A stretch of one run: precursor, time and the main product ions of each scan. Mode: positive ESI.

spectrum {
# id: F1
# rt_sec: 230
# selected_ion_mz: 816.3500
Mass	Height
331.0353	129
331.0481	138
347.0117	429
348.0193	147
349.0100	287
349.0205	233
351.0062	164
647.0994	999
648.0783	165
648.0998	313
661.0734	113
663.0638	342
676.0433	128
677.0511	185
679.0544	236
685.0344	216
687.0237	133
687.0458	122
693.0274	155
701.0222	131
716.9840	187
717.9805	117
}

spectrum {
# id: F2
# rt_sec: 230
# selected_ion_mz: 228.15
Mass	Height
56.0485	999
58.0644	33
60.0440	74
74.0589	119
86.0592	215
88.0384	99
102.0537	830
103.0546	27
114.0536	223
116.0670	34
116.0700	48
116.0731	36
130.0497	37
132.0635	985
133.0656	32
133.0689	35
143.0790	34
160.0589	591
161.0622	32
161.0658	38
189.0854	91
217.0800	35
}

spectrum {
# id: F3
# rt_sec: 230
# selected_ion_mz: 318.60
Mass	Height
169.0555	37
182.0423	56
213.0448	223
231.0553	24
243.0529	31
257.0734	47
271.0499	160
299.0436	25
299.0485	23
315.0795	999
316.0846	81
317.0562	247
}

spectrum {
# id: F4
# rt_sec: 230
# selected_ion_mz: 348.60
Mass	Height
112.0995	513
113.1065	999
181.0643	422
187.0524	416
197.0359	477
207.0406	456
207.0447	546
215.0309	579
215.0371	523
215.0412	392
225.0555	581
258.0287	379
261.0389	423
269.0451	450
287.0494	462
287.0566	514
303.0262	650
305.0285	466
331.0461	379
347.0124	547
347.0176	632
347.0228	384
}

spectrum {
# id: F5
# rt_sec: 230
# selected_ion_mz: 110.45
Mass	Height
55.9340	128
56.0485	263
56.9412	144
56.9635	28
57.0440	26
57.9329	49
58.0644	999
59.0721	260
60.0429	48
60.0777	27
70.0633	86
72.9360	110
74.0589	98
79.0540	28
80.0482	34
83.0578	26
84.9597	51
85.0762	27
86.0579	61
86.0605	44
97.9670	27
102.0552	26
}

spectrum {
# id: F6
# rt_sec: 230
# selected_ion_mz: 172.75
Mass	Height
56.0485	999
56.9412	39
56.9624	31
56.9645	34
58.0644	53
60.0440	84
70.0633	98
74.0589	131
83.0578	40
86.0579	187
88.0384	80
97.0742	73
97.0769	58
97.9670	50
102.0537	309
114.0536	129
129.0653	44
130.0497	28
132.0635	210
135.0438	22
142.0732	32
160.0607	33
}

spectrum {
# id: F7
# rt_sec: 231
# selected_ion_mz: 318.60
Mass	Height
169.0536	43
182.0404	75
213.0448	246
243.0551	25
257.0711	52
271.0476	164
299.0412	28
299.0460	30
315.0795	999
316.0821	74
317.0562	209
}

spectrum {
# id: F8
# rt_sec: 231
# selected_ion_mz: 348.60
Mass	Height
112.0965	607
112.1010	355
113.1050	999
187.0504	463
197.0379	348
207.0406	428
207.0447	390
207.0487	493
215.0288	468
215.0329	563
215.0371	369
215.0453	338
225.0534	350
258.0309	347
269.0451	449
287.0518	359
303.0237	407
303.0286	484
303.0335	329
342.0171	361
347.0098	442
347.0176	472
}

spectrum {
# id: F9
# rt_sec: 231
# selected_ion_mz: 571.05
Mass	Height
58.0633	144
141.1009	147
258.0241	123
287.0518	289
287.0566	221
287.0613	137
293.0988	135
315.0695	209
317.0462	156
317.0512	229
317.0587	195
317.0638	213
331.0334	531
331.0436	999
331.0563	371
332.0533	147
459.0117	131
486.0074	136
559.0480	222
559.0547	174
559.0613	185
560.0576	135
}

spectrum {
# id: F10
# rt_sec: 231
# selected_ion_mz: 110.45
Mass	Height
55.9340	174
56.0474	203
56.0495	215
56.9412	191
56.9454	40
57.9339	48
58.0643	999
59.0732	290
59.9298	31
68.0508	31
70.0633	74
72.0430	26
72.0800	24
72.9359	147
74.0588	67
77.0361	38
77.0385	44
80.0469	34
84.9583	45
86.0592	76
86.0618	44
97.9655	29
}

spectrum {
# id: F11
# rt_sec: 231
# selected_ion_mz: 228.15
Mass	Height
56.0485	999
58.0643	46
60.0439	77
74.0588	143
86.0592	175
88.0370	80
93.0690	36
102.0537	726
103.0574	30
104.0675	26
114.0536	188
116.0715	37
130.0480	29
130.0512	30
132.0650	952
133.0672	36
143.0806	44
143.0839	28
160.0606	514
161.0621	33
189.0873	99
217.0840	26
}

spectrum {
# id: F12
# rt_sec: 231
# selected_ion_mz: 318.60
Mass	Height
169.0517	36
169.0554	40
182.0422	71
213.0446	225
214.0479	20
243.0550	23
257.0732	43
257.0777	30
271.0497	177
272.0538	21
299.0410	24
299.0459	29
315.0793	999
316.0819	78
317.0561	221
}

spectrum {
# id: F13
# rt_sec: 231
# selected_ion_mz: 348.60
Mass	Height
112.0964	369
113.1065	999
187.0484	394
197.0339	388
207.0426	591
215.0308	571
215.0390	453
215.0431	423
215.0472	311
225.0512	364
225.0554	486
269.0403	489
269.0472	404
287.0517	435
303.0186	321
303.0235	491
303.0284	456
303.0333	328
305.0259	322
305.0308	323
347.0096	319
347.0148	624
}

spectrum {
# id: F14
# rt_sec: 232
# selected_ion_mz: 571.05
Mass	Height
185.0874	113
258.0262	153
258.0353	113
269.0426	130
287.0517	228
287.0588	122
293.1010	108
315.0619	112
315.0669	145
317.0436	160
317.0486	179
317.0536	255
331.0434	999
331.0485	904
331.0562	239
332.0454	131
332.0506	105
529.0618	104
559.0477	239
559.0610	287
559.0710	113
560.0606	146
}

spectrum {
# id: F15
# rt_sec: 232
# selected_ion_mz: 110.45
Mass	Height
55.9329	135
56.0485	248
56.9423	169
56.9613	33
56.9635	33
57.9339	52
58.0643	999
59.0721	278
59.9287	35
60.0439	37
60.9875	36
70.0633	74
70.0680	29
72.9371	156
74.0588	67
80.0469	48
80.0494	36
84.9570	52
86.0553	32
86.0579	56
86.0605	53
86.0956	34
}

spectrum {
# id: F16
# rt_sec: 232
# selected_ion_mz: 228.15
Mass	Height
56.0485	865
58.0643	28
60.0439	47
74.0588	113
77.0361	32
86.0592	160
88.0370	83
93.0690	31
102.0537	776
103.0560	33
114.0551	186
116.0685	45
116.0715	32
130.0496	32
132.0650	999
133.0656	43
143.0789	28
143.0822	44
160.0588	585
161.0657	27
188.0809	26
189.0873	77
}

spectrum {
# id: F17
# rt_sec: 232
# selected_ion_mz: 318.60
Mass	Height
169.0554	35
182.0384	74
182.0422	70
213.0467	209
231.0552	23
243.0506	31
243.0550	30
257.0732	59
257.0777	40
271.0497	168
299.0386	21
299.0434	35
315.0793	999
316.0769	65
316.0819	85
317.0561	233
317.0636	149
}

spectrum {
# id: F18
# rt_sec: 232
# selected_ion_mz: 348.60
Mass	Height
112.0964	366
113.1050	999
181.0642	268
187.0503	417
197.0358	334
207.0405	333
207.0446	299
207.0486	359
215.0287	511
215.0349	439
215.0411	293
215.0452	309
225.0491	293
225.0533	358
261.0388	269
269.0403	306
269.0449	330
287.0564	313
303.0260	660
305.0284	327
331.0434	295
347.0200	583
}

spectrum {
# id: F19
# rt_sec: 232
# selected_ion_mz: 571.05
Mass	Height
141.0992	115
160.0571	132
258.0308	237
269.0426	94
287.0517	223
293.0986	98
302.0175	94
315.0669	144
317.0586	225
331.0434	999
332.0454	238
333.0414	136
355.9953	104
472.0147	93
559.0610	315
}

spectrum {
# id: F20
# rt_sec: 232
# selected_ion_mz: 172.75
Mass	Height
56.0496	999
56.9412	68
58.0633	51
60.0429	95
70.0633	97
74.0589	155
83.0604	34
86.0566	135
86.0592	207
88.0384	73
88.0410	48
97.0755	76
97.9670	79
102.0537	305
114.0521	118
129.0637	40
130.0465	33
132.0634	227
135.0422	43
142.0715	33
160.0571	37
160.0642	33
}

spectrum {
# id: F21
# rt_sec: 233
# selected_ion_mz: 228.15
Mass	Height
56.0485	810
58.0644	29
60.0440	55
74.0589	115
86.0592	169
88.0384	96
93.0704	27
102.0537	683
103.0560	31
104.0675	28
114.0536	172
116.0700	42
130.0465	33
130.0513	28
132.0651	999
133.0672	58
143.0773	29
160.0589	496
161.0658	25
188.0752	30
188.0791	28
189.0874	87
}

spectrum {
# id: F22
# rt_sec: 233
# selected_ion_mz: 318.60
Mass	Height
169.0536	43
182.0423	65
213.0447	242
231.0553	22
243.0529	26
257.0733	38
271.0499	184
299.0411	30
315.0795	999
316.0821	88
317.0587	233
}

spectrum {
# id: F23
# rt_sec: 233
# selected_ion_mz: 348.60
Mass	Height
112.0980	529
113.1050	999
113.1080	708
187.0504	272
187.0542	282
197.0359	303
207.0386	341
207.0447	309
215.0288	352
215.0329	381
215.0391	322
258.0286	254
259.0264	239
261.0389	235
269.0381	271
269.0427	269
287.0518	288
287.0565	268
303.0261	521
305.0285	307
347.0123	344
347.0202	319
}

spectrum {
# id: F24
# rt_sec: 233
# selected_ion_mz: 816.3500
Mass	Height
331.0435	262
347.0150	685
348.0226	209
349.0159	454
351.0067	259
647.0220	177
647.0577	271
647.0934	999
648.0938	300
661.0782	209
663.0685	431
665.0728	218
676.0444	199
677.0450	268
677.0669	285
679.0703	231
693.0249	239
695.0258	178
701.0085	190
716.9852	412
730.9692	269
746.9518	177
}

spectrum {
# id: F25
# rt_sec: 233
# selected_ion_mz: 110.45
Mass	Height
53.0379	33
55.9340	198
56.0485	225
56.9412	233
57.9339	80
58.0644	999
59.0711	265
59.0732	283
65.0380	32
70.0645	60
72.9359	230
74.0589	66
77.0361	32
77.0386	43
80.0482	46
80.0507	52
81.9357	33
84.9571	44
84.9596	45
86.0579	63
86.0605	61
97.9670	49
}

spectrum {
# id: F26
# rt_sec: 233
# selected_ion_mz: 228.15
Mass	Height
56.0485	999
58.0644	44
60.0440	68
74.0589	130
77.0374	36
86.0592	191
88.0384	88
93.0663	35
93.0691	40
102.0537	805
114.0536	181
116.0670	35
116.0715	47
130.0465	39
132.0651	926
133.0656	40
133.0689	41
143.0789	52
160.0589	489
189.0816	56
189.0854	90
189.0912	54
}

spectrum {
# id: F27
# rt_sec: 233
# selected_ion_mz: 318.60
Mass	Height
169.0536	31
182.0404	62
213.0447	210
243.0551	25
257.0733	46
271.0475	142
271.0522	130
299.0460	29
315.0795	999
316.0796	91
316.0920	28
317.0562	259
}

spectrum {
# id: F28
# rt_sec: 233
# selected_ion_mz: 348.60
Mass	Height
112.0995	521
113.1050	999
187.0466	257
187.0523	263
197.0340	259
197.0379	238
199.0095	224
207.0406	318
207.0447	261
215.0309	480
215.0432	254
215.0473	219
225.0513	227
258.0264	361
269.0450	275
287.0518	222
287.0565	252
303.0237	439
303.0334	319
305.0260	262
347.0123	361
347.0176	423
}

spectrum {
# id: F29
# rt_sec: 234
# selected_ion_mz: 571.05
Mass	Height
185.0894	160
199.0135	151
258.0286	191
269.0404	164
287.0470	225
287.0542	206
287.0613	190
293.1011	161
315.0670	233
317.0487	203
317.0537	342
317.0587	310
331.0435	931
331.0486	999
331.0538	496
332.0405	190
332.0456	144
347.0123	144
559.0414	166
559.0513	246
559.0613	169
560.0642	161
}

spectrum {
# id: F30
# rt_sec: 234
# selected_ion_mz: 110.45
Mass	Height
53.0378	38
54.9462	25
55.0534	27
55.9340	188
56.0485	205
56.9412	337
57.9339	70
57.9360	49
57.9403	29
58.0643	999
59.0721	306
59.9287	27
60.0440	30
60.9843	31
70.0645	58
72.9359	175
74.0576	38
80.0482	38
84.9583	39
85.0295	25
86.0592	78
97.9683	45
}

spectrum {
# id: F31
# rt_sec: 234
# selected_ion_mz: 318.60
Mass	Height
169.0536	33
182.0404	69
213.0447	237
214.0479	22
243.0507	24
243.0551	26
257.0733	42
257.0800	28
271.0498	176
299.0411	26
299.0459	21
299.0508	27
315.0819	999
316.0845	77
317.0562	238
}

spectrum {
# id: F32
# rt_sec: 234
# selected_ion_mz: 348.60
Mass	Height
112.0980	498
113.1065	999
181.0662	275
187.0484	317
187.0523	344
195.0231	289
197.0320	309
197.0379	303
215.0308	431
215.0370	345
215.0432	352
215.0473	343
225.0533	328
225.0576	258
258.0286	332
269.0473	379
287.0541	277
303.0236	498
303.0285	456
305.0260	292
347.0149	443
347.0201	418
}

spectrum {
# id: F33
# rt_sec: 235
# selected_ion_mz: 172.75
Mass	Height
56.0485	999
56.9412	99
56.9455	29
56.9624	31
58.0643	84
60.0440	75
70.0645	103
74.0589	112
83.0604	32
86.0592	172
88.0383	73
97.0769	71
97.9683	83
102.0537	326
114.0536	88
129.0637	44
130.0464	31
132.0650	160
135.0405	40
135.0454	36
160.0571	55
160.0624	33
}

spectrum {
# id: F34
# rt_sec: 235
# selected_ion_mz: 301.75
Mass	Height
56.0485	70
60.0440	49
74.0589	98
86.0592	148
87.0623	27
88.0383	71
102.0537	48
114.0536	184
115.0573	40
132.0650	999
133.0672	255
134.0683	24
160.0606	661
161.0639	271
162.0650	37
}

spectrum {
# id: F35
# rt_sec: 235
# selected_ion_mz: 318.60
Mass	Height
169.0554	48
182.0404	68
213.0447	228
243.0551	25
257.0688	40
257.0733	37
257.0778	36
271.0498	176
271.0544	112
299.0411	36
315.0794	999
316.0820	80
316.0920	31
317.0536	212
}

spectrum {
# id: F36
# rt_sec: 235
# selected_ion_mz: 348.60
Mass	Height
112.0980	538
112.1009	352
113.1050	999
187.0484	342
187.0523	328
197.0320	272
197.0359	295
199.0174	296
207.0406	328
215.0288	331
215.0349	458
215.0391	271
215.0452	343
258.0308	271
259.0308	263
303.0261	488
303.0334	317
305.0284	308
342.0170	272
347.0123	436
347.0175	558
347.0227	376
}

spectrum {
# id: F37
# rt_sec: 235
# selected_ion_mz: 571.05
Mass	Height
141.1009	235
160.0589	151
185.0875	226
258.0308	165
287.0493	322
287.0565	202
288.0587	148
293.0939	231
302.0151	195
315.0694	155
317.0536	395
317.0587	199
331.0384	999
331.0486	657
331.0562	311
332.0455	170
559.0247	151
559.0379	181
559.0479	218
559.0545	287
559.0645	311
559.0711	221
}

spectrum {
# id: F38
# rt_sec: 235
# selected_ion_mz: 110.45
Mass	Height
53.0388	23
55.9329	183
56.0485	281
56.9412	303
57.9328	56
57.9349	57
58.0643	999
59.0721	237
59.9297	26
60.0428	30
60.0450	29
60.9853	29
69.0306	24
70.0656	65
72.9359	237
74.0588	82
74.0636	25
80.0468	25
80.0506	24
84.9583	27
86.0591	82
97.9669	46
}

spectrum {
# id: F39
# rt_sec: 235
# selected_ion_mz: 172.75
Mass	Height
55.9340	29
56.0485	999
56.9422	88
58.0269	29
58.0643	34
60.0428	81
70.0644	75
74.0576	114
74.0600	112
83.0603	30
86.0591	205
88.0369	78
97.0740	64
97.9655	79
97.9683	75
102.0536	316
114.0520	109
129.0620	31
132.0633	229
135.0437	30
142.0713	29
160.0587	49
}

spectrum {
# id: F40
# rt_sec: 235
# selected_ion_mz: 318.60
Mass	Height
169.0535	45
182.0402	69
213.0445	288
231.0529	25
243.0483	21
243.0549	37
257.0708	37
257.0753	37
271.0496	170
272.0536	20
299.0433	43
315.0792	999
316.0692	21
316.0767	67
316.0817	93
317.0559	255
}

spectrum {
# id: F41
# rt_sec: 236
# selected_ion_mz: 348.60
Mass	Height
112.0979	675
113.1049	999
113.1079	822
153.0070	262
187.0483	404
187.0521	339
195.0210	301
197.0357	332
207.0445	313
215.0327	409
215.0430	321
215.0492	256
225.0574	287
258.0284	351
259.0306	265
259.0374	250
269.0378	262
287.0539	299
303.0258	474
331.0458	255
347.0146	677
347.0225	413
}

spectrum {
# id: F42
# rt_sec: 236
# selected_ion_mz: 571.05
Mass	Height
112.0964	92
141.0991	81
160.0587	81
185.0873	128
258.0261	87
258.0329	143
287.0515	100
287.0587	108
293.0912	86
302.0149	85
303.0331	81
315.0667	92
317.0509	131
317.0584	212
331.0406	999
331.0585	215
332.0453	90
347.0172	92
486.0037	94
544.0690	83
559.0441	91
559.0507	205
}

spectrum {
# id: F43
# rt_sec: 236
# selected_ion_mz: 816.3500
Mass	Height
331.0406	186
347.0198	999
349.0181	395
351.0117	268
585.0382	160
647.0284	188
647.0427	232
647.0963	673
648.0859	148
648.1038	151
661.0919	184
663.0571	311
665.0613	141
676.0510	272
677.0552	282
687.0242	144
692.0009	159
693.0316	265
694.0187	174
716.9732	209
730.9647	169
746.9549	200
}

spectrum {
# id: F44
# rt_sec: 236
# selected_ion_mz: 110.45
Mass	Height
55.9340	243
56.0495	194
56.9412	417
56.9645	33
57.9339	83
58.0643	999
59.0732	258
59.9287	37
70.0632	76
72.9359	206
72.9419	26
74.0588	57
74.0612	36
80.0468	56
80.0493	28
80.0506	28
81.9356	37
83.0578	28
84.9570	33
85.0748	39
86.0591	76
97.9669	51
}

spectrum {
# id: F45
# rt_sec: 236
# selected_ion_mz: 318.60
Mass	Height
169.0535	36
182.0383	62
182.0421	78
213.0445	235
214.0498	22
243.0527	30
243.0571	26
257.0731	42
257.0798	24
271.0496	170
299.0384	23
299.0433	33
315.0792	999
316.0792	81
316.0917	38
317.0534	232
317.0584	229
}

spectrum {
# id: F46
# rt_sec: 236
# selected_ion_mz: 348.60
Mass	Height
112.0979	440
113.1049	999
187.0464	346
187.0502	402
187.0541	385
197.0338	361
207.0404	261
215.0327	376
215.0368	330
215.0451	339
225.0511	294
258.0284	379
269.0402	351
303.0234	622
305.0208	257
305.0257	333
305.0306	320
331.0713	274
342.0141	270
347.0120	498
347.0172	495
347.0225	488
}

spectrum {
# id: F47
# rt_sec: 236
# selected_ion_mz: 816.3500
Mass	Height
331.0483	228
347.0146	999
348.0274	261
349.0208	472
585.0212	305
647.0892	701
648.0931	208
663.0679	502
665.0721	221
676.0438	314
677.0443	340
677.0771	207
692.0082	245
693.0168	221
693.0427	214
694.0335	239
695.0140	227
696.0284	227
697.0325	215
716.9845	299
730.9647	290
746.9549	194
}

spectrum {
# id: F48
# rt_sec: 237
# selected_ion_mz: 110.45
Mass	Height
53.0378	34
55.9329	227
56.0474	160
56.0495	161
56.9412	223
56.9475	41
56.9613	50
56.9634	33
57.9338	86
57.9360	45
58.0643	999
59.0721	248
60.9842	33
70.0644	72
70.9391	35
72.9359	346
74.0588	33
77.0360	42
80.0493	40
81.9369	32
84.9583	53
86.0591	62
}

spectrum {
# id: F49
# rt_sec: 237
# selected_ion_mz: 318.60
Mass	Height
169.0535	38
182.0402	62
182.0440	51
182.0478	28
213.0445	244
243.0527	22
243.0570	23
257.0708	35
257.0753	41
271.0496	163
299.0408	24
315.0791	999
316.0817	85
317.0559	246
}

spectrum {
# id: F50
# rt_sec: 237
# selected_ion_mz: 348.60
Mass	Height
112.0964	374
113.1049	999
113.1079	991
187.0521	450
197.0357	453
207.0404	419
215.0265	284
215.0306	403
215.0368	419
215.0471	444
225.0489	293
225.0531	390
258.0328	319
259.0306	287
259.0351	288
269.0424	379
287.0539	302
303.0209	391
303.0258	625
303.0356	356
331.0662	313
347.0172	695
}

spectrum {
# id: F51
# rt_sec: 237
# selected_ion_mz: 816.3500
Mass	Height
347.0198	999
349.0128	448
349.0233	345
647.0820	720
647.1034	777
648.1002	291
661.0919	183
663.0678	384
665.0757	211
676.0400	224
676.0656	288
677.0369	291
677.0552	393
679.0585	201
687.0204	198
692.0156	181
693.0167	283
694.0334	187
716.9769	381
730.9760	246
746.9471	270
748.9552	218
}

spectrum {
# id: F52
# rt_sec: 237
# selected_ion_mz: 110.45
Mass	Height
53.0388	31
55.0544	30
55.9329	228
55.9382	30
56.0485	329
56.9412	290
57.9338	110
58.0643	999
59.0721	247
60.0450	36
60.9864	41
70.0620	56
70.0656	53
70.9402	28
72.9359	284
74.0588	72
80.0468	43
81.9344	31
84.9570	33
86.0578	53
86.0617	32
97.9669	43
}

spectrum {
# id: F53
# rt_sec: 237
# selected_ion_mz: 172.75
Mass	Height
55.9340	27
56.0495	999
56.9422	115
58.0290	31
58.0643	48
60.0439	107
70.0644	92
72.9359	33
74.0576	125
83.0590	30
86.0591	271
88.0369	93
97.0740	66
97.9669	142
102.0536	280
114.0535	114
129.0636	32
132.0633	223
135.0404	43
135.0437	39
142.0713	30
160.0605	47
}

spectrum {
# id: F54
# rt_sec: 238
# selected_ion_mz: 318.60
Mass	Height
169.0535	42
182.0383	64
182.0421	72
213.0425	214
213.0486	165
231.0550	22
243.0548	33
257.0708	40
257.0753	47
271.0496	201
271.0588	70
299.0432	34
299.0481	31
315.0791	999
316.0817	100
316.0867	79
317.0584	267
}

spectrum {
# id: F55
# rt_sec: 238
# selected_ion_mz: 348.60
Mass	Height
112.0993	360
113.1049	999
187.0502	317
197.0318	284
197.0377	247
199.0192	238
207.0424	239
215.0327	418
215.0389	260
215.0450	313
225.0531	234
258.0306	278
259.0374	200
287.0491	235
302.0197	206
303.0184	235
303.0233	409
303.0282	414
305.0233	248
305.0281	222
331.0713	210
347.0146	466
}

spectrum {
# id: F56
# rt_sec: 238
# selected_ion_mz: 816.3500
Mass	Height
303.0233	203
331.0483	220
347.0172	999
348.0222	276
349.0155	332
351.0064	216
351.0169	217
647.0177	273
647.0927	755
648.0930	220
648.1073	251
661.0738	198
663.0642	304
665.0648	198
676.0474	208
677.0479	360
679.0658	339
693.0316	268
694.0223	219
716.9882	334
730.9646	245
746.9548	242
}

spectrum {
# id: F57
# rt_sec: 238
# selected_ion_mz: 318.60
Mass	Height
169.0534	43
169.0571	35
182.0402	76
213.0424	232
214.0497	22
243.0482	24
243.0548	27
243.0614	21
257.0730	45
271.0518	164
299.0432	33
315.0816	999
316.0817	90
316.0916	32
317.0558	261
}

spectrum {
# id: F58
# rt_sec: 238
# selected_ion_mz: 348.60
Mass	Height
112.0964	362
112.0993	403
113.1049	999
187.0521	383
197.0337	346
197.0377	364
207.0424	284
215.0306	396
215.0347	299
215.0388	365
215.0430	380
225.0531	292
259.0305	317
269.0447	284
303.0184	336
303.0258	587
303.0355	289
305.0306	287
331.0661	313
331.0713	337
347.0145	535
347.0250	304
}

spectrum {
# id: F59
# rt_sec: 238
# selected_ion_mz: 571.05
Mass	Height
185.0911	148
199.0113	141
214.0354	155
258.0306	167
287.0515	177
287.0586	144
302.0148	144
315.0691	164
317.0533	176
317.0608	149
317.0658	219
331.0355	360
331.0457	999
331.0534	535
331.0585	419
332.0478	226
347.0145	157
541.0278	164
559.0440	199
559.0540	316
559.0606	162
559.0639	162
}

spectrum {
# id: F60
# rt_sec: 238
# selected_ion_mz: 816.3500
Mass	Height
331.0482	300
347.0198	999
349.0181	407
647.0212	196
647.0926	870
648.0286	197
648.0930	319
661.0918	286
663.0714	379
676.0509	286
677.0588	488
679.0547	194
692.0192	190
693.0204	458
693.0352	331
694.0260	200
695.0250	199
716.9806	284
716.9957	324
730.9569	351
730.9835	317
746.9394	279
}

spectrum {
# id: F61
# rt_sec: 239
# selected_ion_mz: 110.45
Mass	Height
53.0368	33
55.9340	328
56.0485	162
56.9412	480
57.9338	108
57.9360	85
58.0643	999
59.0721	300
59.9276	42
60.0461	30
60.9853	31
60.9875	28
68.0473	28
70.0632	69
70.0667	46
72.9370	286
74.0588	35
80.0468	39
80.0493	56
81.9382	40
86.0578	48
97.9682	63
}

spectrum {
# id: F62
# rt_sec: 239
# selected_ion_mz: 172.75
Mass	Height
56.0495	999
56.9401	120
56.9422	162
58.0643	76
60.0417	59
60.0439	77
70.0644	116
74.0588	113
86.0578	173
88.0383	72
88.0409	47
97.0740	85
97.9682	147
102.0536	309
114.0535	89
129.0636	42
132.0649	194
135.0387	41
135.0420	54
135.0453	47
142.0696	40
160.0587	41
}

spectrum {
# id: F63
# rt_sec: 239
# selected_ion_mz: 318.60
Mass	Height
169.0534	41
182.0421	84
182.0497	23
213.0445	312
231.0550	22
243.0526	23
243.0570	26
257.0730	49
257.0775	36
271.0495	190
271.0588	75
299.0384	24
299.0432	31
299.0505	31
315.0816	999
316.0817	92
316.0916	48
317.0533	227
317.0583	224
}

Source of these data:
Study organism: Water
Sample: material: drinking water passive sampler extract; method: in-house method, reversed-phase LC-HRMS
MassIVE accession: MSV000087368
